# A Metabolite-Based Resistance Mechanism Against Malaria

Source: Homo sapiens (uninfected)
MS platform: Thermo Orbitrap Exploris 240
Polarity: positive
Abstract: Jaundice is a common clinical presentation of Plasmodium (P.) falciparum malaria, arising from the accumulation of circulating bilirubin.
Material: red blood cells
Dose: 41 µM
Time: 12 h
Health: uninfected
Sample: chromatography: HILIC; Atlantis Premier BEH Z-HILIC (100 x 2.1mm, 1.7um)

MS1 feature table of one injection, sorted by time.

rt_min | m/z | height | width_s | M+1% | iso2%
17.08 | 848.329 | 2.1e5 | 8 | - | -
17.09 | 844.330 | 5.1e5 | 16 | 86 | -
17.09 | 794.947 | 4.1e5 | 13 | - | -
17.09 | 800.260 | 3.8e5 | 20 | - | -
17.09 | 894.054 | 3.5e5 | 28 | - | -
17.09 | 844.163 | 3.1e5 | 11 | 141 | -
17.09 | 798.998 | 3.1e5 | 17 | - | -
17.09 | 836.440 | 3.0e5 | 14 | - | -
17.09 | 858.170 | 2.5e5 | 17 | - | -
17.09 | 805.895 | 2.3e5 | 6 | - | -
17.09 | 857.769 | 1.7e5 | 18 | - | -
17.09 | 758.702 | 1.6e5 | 11 | - | -
17.09 | 793.156 | 1.4e5 | 7 | - | -
17.11 | 839.108 | 4.2e5 | 19 | 81 | -
17.11 | 759.150 | 4.0e5 | 19 | 88 | -
17.11 | 723.288 | 3.6e5 | 11 | - | -
17.11 | 839.833 | 3.5e5 | 22 | - | -
17.11 | 837.332 | 3.4e5 | 22 | - | -
17.11 | 889.528 | 3.4e5 | 13 | - | -
17.11 | 756.401 | 3.4e5 | 13 | - | -
17.11 | 843.220 | 3.2e5 | 10 | - | -
17.11 | 800.629 | 2.8e5 | 17 | 81 | -
17.11 | 891.411 | 2.7e5 | 27 | - | -
17.11 | 845.884 | 2.5e5 | 9 | - | -
17.11 | 723.145 | 2.5e5 | 13 | - | -
17.11 | 890.235 | 2.4e5 | 10 | - | -
17.11 | 758.601 | 2.4e5 | 6 | - | -
17.11 | 850.054 | 2.3e5 | 10 | 126 | -
17.11 | 845.605 | 2.3e5 | 6 | - | -
17.11 | 758.001 | 2.1e5 | 16 | - | -
17.11 | 796.578 | 1.8e5 | 10 | - | -
17.11 | 88.550 | 1.5e5 | 33 | - | -
17.12 | 796.158 | 6.3e5 | 6 | - | -
17.12 | 796.738 | 5.6e5 | 21 | - | -
17.12 | 799.106 | 5.4e5 | 13 | - | -
17.12 | 758.550 | 3.4e5 | 11 | - | -
17.12 | 795.420 | 3.3e5 | 26 | - | -
17.12 | 760.198 | 2.9e5 | 14 | - | -
17.12 | 800.419 | 2.9e5 | 28 | - | -
17.12 | 889.469 | 2.8e5 | 23 | - | -
17.12 | 795.685 | 2.8e5 | 4 | - | -
17.12 | 88.568 | 2.4e5 | 40 | - | -
17.12 | 886.351 | 2.4e5 | 6 | - | -
17.12 | 895.643 | 2.3e5 | 11 | - | -
17.12 | 88.574 | 2.1e5 | 36 | - | -
17.12 | 793.260 | 1.9e5 | 7 | - | -
17.12 | 895.702 | 1.8e5 | 18 | - | -
17.14 | 721.336 | 6.5e5 | 20 | - | -
17.14 | 844.274 | 5.0e5 | 6 | - | -
17.14 | 889.587 | 3.5e5 | 14 | - | -
17.14 | 798.631 | 3.3e5 | 10 | - | -
17.14 | 885.634 | 2.2e5 | 18 | - | -
17.14 | 759.949 | 2.1e5 | 8 | 90 | -
17.15 | 721.383 | 6.4e5 | 18 | - | -
17.15 | 846.773 | 4.8e5 | 15 | - | -
17.15 | 846.664 | 3.8e5 | 13 | - | -
17.15 | 846.608 | 2.9e5 | 28 | - | -
17.15 | 839.443 | 2.9e5 | 15 | - | -
17.15 | 805.688 | 2.8e5 | 27 | - | -
17.15 | 794.578 | 2.5e5 | 15 | - | -
17.15 | 93.464 | 2.1e5 | 37 | - | -
17.15 | 888.879 | 2.0e5 | 12 | - | -
17.15 | 760.047 | 1.8e5 | 9 | - | -
17.17 | 887.997 | 4.3e5 | 17 | - | -
17.17 | 887.350 | 3.9e5 | 16 | - | -
17.17 | 889.999 | 3.9e5 | 18 | - | -
17.17 | 798.945 | 3.6e5 | 20 | - | -
17.17 | 805.583 | 3.4e5 | 21 | - | -
17.17 | 890.117 | 3.3e5 | 18 | - | -
17.17 | 891.354 | 3.3e5 | 38 | - | -
17.18 | 893.057 | 6.8e5 | 6 | - | -
17.18 | 844.441 | 5.5e5 | 18 | - | -
17.18 | 888.292 | 3.4e5 | 16 | - | -
17.18 | 887.820 | 3.3e5 | 4 | - | -
17.18 | 896.761 | 3.1e5 | 21 | - | -
17.18 | 838.443 | 3.0e5 | 28 | - | -
17.18 | 857.268 | 3.0e5 | 13 | - | -
17.18 | 887.408 | 2.9e5 | 30 | - | -
17.18 | 772.554 | 1.5e5 | 8 | - | -
17.20 | 800.366 | 4.7e5 | 17 | - | -
17.20 | 841.890 | 4.1e5 | 13 | - | -
17.20 | 793.999 | 3.3e5 | 18 | - | -
17.20 | 847.053 | 3.0e5 | 14 | - | -
17.20 | 794.051 | 2.8e5 | 19 | - | -
17.20 | 755.050 | 2.8e5 | 10 | - | -
17.20 | 758.249 | 2.8e5 | 11 | - | -
17.20 | 813.057 | 2.6e5 | 29 | - | -
17.20 | 843.166 | 2.6e5 | 6 | - | -
17.20 | 839.166 | 2.1e5 | 17 | - | -
17.20 | 88.556 | 1.9e5 | 36 | - | -
17.20 | 882.466 | 1.7e5 | 10 | - | -
17.20 | 225.126 | 1.6e5 | 20 | - | -
17.21 | 837.997 | 4.8e5 | 11 | - | -
17.21 | 891.646 | 4.4e5 | 11 | - | -
17.21 | 794.735 | 4.1e5 | 6 | - | -
17.21 | 894.466 | 3.2e5 | 20 | - | -
17.21 | 64.016 | 3.0e5 | 39 | - | -
17.21 | 796.526 | 2.6e5 | 23 | - | -
17.21 | 793.944 | 1.9e5 | 18 | - | -
17.21 | 796.633 | 1.9e5 | 14 | - | -
17.21 | 894.700 | 1.9e5 | 6 | - | -
17.21 | 798.738 | 1.9e5 | 7 | - | -
17.21 | 813.005 | 1.7e5 | 9 | - | -
17.21 | 779.336 | 1.7e5 | 19 | - | -
17.21 | 848.269 | 1.4e5 | 6 | - | -
17.23 | 794.683 | 4.3e5 | 42 | - | -
17.23 | 800.156 | 3.4e5 | 5 | - | -
17.23 | 843.332 | 3.4e5 | 25 | - | -
17.23 | 760.148 | 3.0e5 | 12 | - | -
17.23 | 795.999 | 2.8e5 | 16 | - | -
17.23 | 88.562 | 2.8e5 | 37 | - | -
17.23 | 840.110 | 2.7e5 | 11 | - | -
17.23 | 756.451 | 2.5e5 | 12 | - | -
17.23 | 845.274 | 2.2e5 | 12 | - | -
17.23 | 759.702 | 2.0e5 | 10 | - | -
17.23 | 93.501 | 1.8e5 | 34 | - | -
17.24 | 844.552 | 6.4e5 | 16 | - | -
17.24 | 844.718 | 5.6e5 | 15 | - | -
17.24 | 840.166 | 4.2e5 | 7 | - | -
17.24 | 797.684 | 3.8e5 | 16 | - | -
17.24 | 839.722 | 3.7e5 | 14 | - | -
17.24 | 894.289 | 3.3e5 | 13 | - | -
17.24 | 896.702 | 3.3e5 | 36 | - | -
17.24 | 850.338 | 3.0e5 | 13 | - | -
17.24 | 837.275 | 2.7e5 | 12 | - | -
17.24 | 762.198 | 2.6e5 | 11 | - | -
17.24 | 885.577 | 2.6e5 | 18 | - | -
17.24 | 857.168 | 2.3e5 | 16 | - | -
17.24 | 894.642 | 2.3e5 | 12 | - | -
17.24 | 794.208 | 2.2e5 | 32 | - | -
17.24 | 836.383 | 2.2e5 | 16 | - | -
17.24 | 837.553 | 1.7e5 | 11 | - | -
17.24 | 754.398 | 1.6e5 | 16 | - | -
17.24 | 192.976 | 1.5e5 | 43 | - | -
17.24 | 98.974 | 1.5e5 | 19 | - | -
17.24 | 888.529 | 1.4e5 | 20 | - | -
17.26 | 839.054 | 5.1e5 | 6 | 42 | -
17.26 | 844.106 | 4.3e5 | 22 | - | -
17.26 | 893.470 | 3.2e5 | 18 | - | -
17.26 | 800.471 | 3.2e5 | 11 | - | -
17.26 | 885.522 | 3.0e5 | 14 | - | -
17.26 | 888.940 | 3.0e5 | 12 | - | -
17.26 | 838.388 | 2.8e5 | 15 | - | -
17.26 | 888.410 | 2.6e5 | 29 | - | -
17.26 | 896.467 | 2.6e5 | 12 | - | -
17.26 | 838.330 | 2.6e5 | 15 | - | -
17.26 | 893.585 | 2.4e5 | 19 | - | -
17.26 | 795.368 | 2.3e5 | 15 | - | -
17.26 | 779.882 | 2.3e5 | 10 | - | -
17.26 | 896.879 | 2.2e5 | 8 | - | -
17.26 | 755.099 | 1.2e5 | 8 | - | -
17.28 | 759.402 | 6.2e5 | 15 | 25 | -
17.28 | 840.277 | 5.9e5 | 19 | - | -
17.28 | 779.427 | 3.7e5 | 33 | - | -
17.28 | 888.999 | 3.4e5 | 7 | - | -
17.28 | 837.166 | 2.7e5 | 21 | 83 | -
17.28 | 885.744 | 2.5e5 | 10 | - | -
17.28 | 813.373 | 2.5e5 | 7 | - | -
17.28 | 805.530 | 2.4e5 | 17 | - | -
17.28 | 839.777 | 2.3e5 | 9 | - | -
17.28 | 813.163 | 2.2e5 | 14 | - | -
17.28 | 839.945 | 2.2e5 | 6 | - | -
17.28 | 758.351 | 2.0e5 | 11 | - | -
17.28 | 845.773 | 1.8e5 | 11 | - | -
17.28 | 149.953 | 1.2e5 | 25 | - | -
17.29 | 842.110 | 5.3e5 | 11 | - | -
17.29 | 841.835 | 4.7e5 | 13 | - | -
17.29 | 894.348 | 3.5e5 | 11 | - | -
17.29 | 896.407 | 2.6e5 | 20 | - | -
17.29 | 837.219 | 2.5e5 | 15 | - | -
17.29 | 793.840 | 2.5e5 | 13 | - | -
17.29 | 758.201 | 2.3e5 | 14 | - | -
17.29 | 836.221 | 1.9e5 | 10 | - | -
17.29 | 845.885 | 1.8e5 | 6 | - | -
17.29 | 887.584 | 1.8e5 | 12 | - | -
17.29 | 887.056 | 1.7e5 | 13 | - | -
17.29 | 798.893 | 1.5e5 | 7 | - | -
17.31 | 840.555 | 6.6e5 | 16 | - | -
17.31 | 889.764 | 5.7e5 | 8 | - | -
17.31 | 799.998 | 5.5e5 | 6 | - | -
17.31 | 721.479 | 3.8e5 | 8 | - | -
17.31 | 798.526 | 3.7e5 | 18 | - | -
17.31 | 857.670 | 2.9e5 | 31 | - | -
17.31 | 892.940 | 2.7e5 | 19 | - | -
17.31 | 893.819 | 2.6e5 | 27 | - | -
17.31 | 896.290 | 2.5e5 | 15 | - | -
17.31 | 839.499 | 2.3e5 | 16 | - | -
17.31 | 838.611 | 2.1e5 | 12 | - | -
17.31 | 888.821 | 2.1e5 | 22 | - | -
17.31 | 800.682 | 2.0e5 | 11 | - | -
17.31 | 849.386 | 1.5e5 | 7 | - | -
17.32 | 894.113 | 4.3e5 | 23 | - | -
17.32 | 857.469 | 3.7e5 | 27 | - | -
17.32 | 896.582 | 3.7e5 | 12 | - | -
17.32 | 802.365 | 3.1e5 | 22 | - | -
17.32 | 891.469 | 3.1e5 | 18 | 73 | -
17.32 | 840.833 | 3.1e5 | 8 | - | -
17.32 | 813.110 | 2.8e5 | 15 | - | -
17.32 | 797.736 | 2.8e5 | 11 | - | -
17.32 | 885.466 | 2.7e5 | 12 | - | -
